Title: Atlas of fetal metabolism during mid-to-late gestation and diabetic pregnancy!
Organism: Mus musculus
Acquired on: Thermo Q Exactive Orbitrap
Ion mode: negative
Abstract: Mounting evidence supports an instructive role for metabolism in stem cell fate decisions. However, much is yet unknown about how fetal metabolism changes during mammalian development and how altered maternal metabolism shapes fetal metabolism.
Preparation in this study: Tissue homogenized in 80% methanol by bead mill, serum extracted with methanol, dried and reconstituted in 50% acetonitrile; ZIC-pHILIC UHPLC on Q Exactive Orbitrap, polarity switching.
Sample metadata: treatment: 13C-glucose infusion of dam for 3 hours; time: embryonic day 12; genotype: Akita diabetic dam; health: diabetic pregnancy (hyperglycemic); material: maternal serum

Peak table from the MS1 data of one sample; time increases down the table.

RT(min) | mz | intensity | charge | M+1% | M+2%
0.32 | 182.929 | 6.0e4 | - | - | -
0.38 | 182.895 | 9.3e4 | - | - | -
0.38 | 182.924 | 2.0e4 | - | - | -
0.55 | 166.031 | 3.5e4 | - | - | -
0.60 | 184.935 | 3.4e4 | - | - | -
0.60 | 106.039 | 1.7e4 | - | - | -
0.66 | 182.998 | 3.0e4 | - | - | -
0.66 | 167.052 | 2.2e4 | - | - | -
0.72 | 184.951 | 2.8e4 | - | - | -
0.83 | 184.931 | 3.9e4 | - | - | -
0.95 | 166.064 | 1.5e4 | - | - | -
1.00 | 166.075 | 3.5e4 | - | - | -
1.00 | 154.946 | 2.2e4 | - | - | -
1.06 | 167.052 | 2.5e4 | - | - | -
1.06 | 94.991 | 1.8e4 | - | - | -
1.06 | 411.088 | 1.4e4 | - | - | -
1.12 | 182.898 | 1.4e5 | - | - | -
1.12 | 165.996 | 3.6e4 | - | - | -
1.12 | 94.969 | 1.7e4 | - | - | -
1.12 | 184.977 | 1.2e4 | - | - | -
1.17 | 182.999 | 1.5e4 | - | - | -
1.34 | 569.262 | 3.6e5 | - | - | -
1.34 | 183.027 | 1.3e5 | - | - | -
1.39 | 285.082 | 2.9e5 | - | - | -
1.44 | 857.515 | 4.4e5 | 1 | 69 | -
1.44 | 367.357 | 3.9e5 | - | - | -
1.44 | 284.084 | 3.8e5 | - | - | -
1.44 | 483.263 | 2.3e5 | - | - | -
1.44 | 98.396 | 1.8e5 | - | - | -
1.48 | 428.207 | 4.9e5 | - | - | -
1.48 | 255.258 | 4.6e5 | - | - | -
1.48 | 77.478 | 4.4e5 | - | - | -
1.48 | 283.386 | 4.4e5 | - | - | -
1.48 | 816.536 | 3.7e5 | - | - | -
1.48 | 485.435 | 3.5e5 | - | - | -
1.48 | 326.146 | 3.5e5 | - | - | -
1.48 | 564.342 | 3.3e5 | - | - | -
1.48 | 681.293 | 2.1e5 | - | - | -
1.53 | 265.147 | 4.6e5 | - | - | -
1.53 | 762.505 | 4.1e5 | - | - | -
1.53 | 121.572 | 3.3e5 | - | - | -
1.53 | 283.198 | 3.0e5 | - | - | -
1.53 | 136.821 | 2.6e5 | - | - | -
1.53 | 77.477 | 2.3e5 | - | - | -
1.53 | 90.952 | 2.1e5 | - | - | -
1.57 | 223.169 | 4.7e5 | - | - | -
1.57 | 227.246 | 4.5e5 | - | - | -
1.57 | 270.207 | 3.4e5 | - | - | -
1.57 | 70.816 | 3.2e5 | - | - | -
1.57 | 840.535 | 2.9e5 | - | - | -
1.62 | 281.199 | 4.7e5 | - | - | -
1.62 | 508.470 | 4.6e5 | - | - | -
1.62 | 536.502 | 3.8e5 | - | - | -
1.62 | 412.175 | 3.8e5 | - | - | -
1.62 | 85.028 | 3.3e5 | - | - | -
1.62 | 249.149 | 3.2e5 | - | - | -
1.62 | 346.176 | 2.9e5 | - | - | -
1.62 | 195.138 | 2.6e5 | - | - | -
1.67 | 429.193 | 4.5e5 | - | - | -
1.67 | 339.227 | 4.4e5 | - | - | -
1.67 | 299.258 | 4.3e5 | - | - | -
1.67 | 244.137 | 4.1e5 | - | - | -
1.67 | 249.185 | 4.0e5 | - | - | -
1.67 | 239.128 | 3.6e5 | - | - | -
1.67 | 429.154 | 3.2e5 | - | - | -
1.67 | 233.153 | 2.3e5 | - | - | -
1.67 | 503.226 | 2.2e5 | - | - | -
1.71 | 287.185 | 4.8e5 | - | - | -
1.71 | 290.211 | 4.6e5 | - | - | -
1.71 | 279.355 | 4.5e5 | - | - | -
1.71 | 280.203 | 4.4e5 | - | - | -
1.71 | 798.540 | 4.3e5 | 1 | 73 | -
1.71 | 329.232 | 4.0e5 | - | - | -
1.71 | 547.615 | 3.9e5 | - | - | -
1.71 | 281.139 | 3.5e5 | - | - | -
1.71 | 243.195 | 3.5e5 | - | - | -
1.71 | 256.343 | 3.5e5 | - | - | -
1.71 | 287.221 | 3.4e5 | - | - | -
1.71 | 187.132 | 3.4e5 | - | - | -
1.71 | 252.232 | 3.2e5 | - | - | -
1.71 | 209.117 | 3.1e5 | - | - | -
1.71 | 204.080 | 2.9e5 | - | - | -
1.71 | 281.374 | 2.8e5 | - | - | -
1.71 | 278.129 | 2.6e5 | - | - | -
1.71 | 293.176 | 2.5e5 | - | - | -
1.71 | 239.059 | 2.4e5 | - | - | -
1.71 | 486.008 | 2.3e5 | - | - | -
1.71 | 149.023 | 2.2e5 | - | - | -
1.76 | 341.242 | 4.8e5 | - | - | -
1.76 | 169.122 | 4.8e5 | - | - | -
1.76 | 313.237 | 4.7e5 | - | - | -
1.76 | 341.279 | 4.4e5 | - | - | -
1.76 | 149.106 | 4.0e5 | - | - | -
1.76 | 619.286 | 3.8e5 | - | - | -
1.76 | 165.039 | 3.8e5 | - | - | -
1.76 | 215.164 | 2.8e5 | - | - | -
1.76 | 201.123 | 2.6e5 | - | - | -
1.76 | 305.222 | 2.4e5 | - | - | -
1.76 | 537.328 | 2.4e5 | - | - | -
1.76 | 428.182 | 2.2e5 | - | - | -
1.80 | 433.149 | 4.5e5 | - | - | -
1.80 | 155.070 | 4.4e5 | - | - | -
1.80 | 433.234 | 4.1e5 | - | - | -
1.80 | 279.123 | 3.7e5 | - | - | -
1.80 | 324.217 | 3.7e5 | - | - | -
1.80 | 311.222 | 3.7e5 | - | - | -
1.80 | 357.169 | 3.3e5 | - | - | -
1.80 | 570.339 | 3.0e5 | - | - | -
1.80 | 330.264 | 2.9e5 | - | - | -
1.80 | 554.307 | 2.9e5 | - | - | -
1.80 | 224.128 | 2.3e5 | - | - | -
1.80 | 358.186 | 2.3e5 | - | - | -
1.80 | 170.153 | 2.2e5 | - | - | -
1.80 | 339.264 | 2.1e5 | - | - | -
1.80 | 151.038 | 1.9e5 | - | - | -
1.80 | 256.277 | 1.7e5 | - | - | -
1.80 | 241.143 | 1.2e5 | - | - | -
1.85 | 283.311 | 4.4e5 | - | - | -
1.85 | 198.149 | 4.0e5 | - | - | -
1.85 | 240.159 | 4.0e5 | - | - | -
1.85 | 578.307 | 4.0e5 | - | - | -
1.85 | 185.117 | 3.9e5 | - | - | -
1.85 | 242.175 | 3.8e5 | - | - | -
1.85 | 159.137 | 3.2e5 | - | - | -
1.85 | 113.059 | 2.5e5 | - | - | -
1.85 | 602.307 | 2.4e5 | - | - | -
1.85 | 208.133 | 2.4e5 | - | - | -
1.85 | 279.279 | 2.1e5 | - | - | -
1.85 | 814.535 | 2.0e5 | - | - | -
1.85 | 407.206 | 1.9e5 | - | - | -
1.85 | 182.117 | 1.8e5 | - | - | -
1.85 | 153.090 | 1.3e5 | - | - | -
1.89 | 725.464 | 4.3e5 | - | - | -
1.89 | 431.209 | 3.7e5 | - | - | -
1.89 | 198.112 | 2.9e5 | - | - | -
1.89 | 143.070 | 2.3e5 | - | - | -
1.89 | 197.117 | 2.2e5 | - | - | -
1.89 | 831.494 | 1.8e5 | - | - | -
1.94 | 159.101 | 4.5e5 | - | - | -
1.94 | 405.263 | 4.1e5 | - | - | -
1.94 | 331.190 | 4.0e5 | - | - | -
1.94 | 145.122 | 3.9e5 | - | - | -
1.94 | 253.071 | 3.7e5 | - | - | -
1.94 | 136.039 | 2.6e5 | - | - | -
1.94 | 173.117 | 2.5e5 | - | - | -
1.94 | 228.159 | 2.5e5 | - | - | -
1.94 | 344.243 | 2.2e5 | - | - | -
1.94 | 213.112 | 1.8e5 | - | - | -
1.94 | 115.002 | 1.2e5 | - | - | -
1.94 | 203.127 | 1.2e5 | - | - | -
1.98 | 127.075 | 4.8e5 | - | - | -
1.98 | 377.195 | 4.7e5 | - | - | -
1.98 | 352.151 | 4.2e5 | - | - | -
1.98 | 157.085 | 4.1e5 | - | - | -
1.98 | 199.133 | 4.1e5 | - | - | -
1.98 | 164.976 | 4.1e5 | - | - | -
1.98 | 311.076 | 3.9e5 | - | - | -
1.98 | 281.175 | 3.6e5 | - | - | -
1.98 | 185.080 | 2.9e5 | - | - | -
1.98 | 187.096 | 2.7e5 | - | - | -
1.98 | 184.096 | 2.7e5 | - | - | -
1.98 | 183.101 | 2.6e5 | - | - | -
1.98 | 211.096 | 2.6e5 | - | - | -
1.98 | 145.085 | 2.5e5 | - | - | -
1.98 | 169.085 | 2.4e5 | - | - | -
1.98 | 189.112 | 2.2e5 | - | - | -
1.98 | 199.096 | 2.0e5 | - | - | -
1.98 | 365.232 | 1.9e5 | - | - | -
1.98 | 182.935 | 1.7e5 | - | - | -
2.03 | 128.083 | 4.9e5 | - | - | -
2.03 | 170.081 | 4.1e5 | - | - | -
2.03 | 242.139 | 3.5e5 | - | - | -
2.03 | 255.159 | 3.2e5 | - | - | -
2.07 | 203.001 | 1.6e5 | - | - | -
2.13 | 137.023 | 2.6e5 | - | - | -
2.13 | 171.011 | 1.5e5 | - | - | -
2.13 | 161.117 | 1.3e5 | - | - | -
2.13 | 113.023 | 1.2e5 | - | - | -
2.13 | 144.101 | 1.0e5 | - | - | -
2.18 | 249.087 | 2.4e5 | - | - | -
2.18 | 165.054 | 2.1e5 | - | - | -
2.18 | 206.021 | 2.0e5 | - | - | -
2.18 | 93.033 | 1.3e5 | - | - | -
2.18 | 255.185 | 1.3e5 | - | - | -
2.18 | 173.989 | 9.4e4 | - | - | -
2.18 | 227.161 | 8.3e4 | - | - | -
2.18 | 79.955 | 7.7e4 | - | - | -
2.18 | 193.068 | 6.5e4 | - | - | -
2.22 | 103.075 | 3.5e5 | - | - | -
2.22 | 199.173 | 1.2e5 | - | - | -
2.22 | 353.008 | 1.0e5 | - | - | -
2.22 | 182.954 | 8.7e4 | - | - | -
2.22 | 223.000 | 5.2e4 | - | - | -
2.27 | 91.020 | 3.4e5 | - | - | -
2.27 | 171.112 | 1.5e5 | - | - | -
2.27 | 200.037 | 8.7e4 | - | - | -
2.27 | 132.073 | 5.8e4 | - | - | -
2.32 | 243.022 | 1.8e5 | - | - | -
2.32 | 156.065 | 1.6e5 | - | - | -
2.32 | 206.138 | 1.5e5 | - | - | -
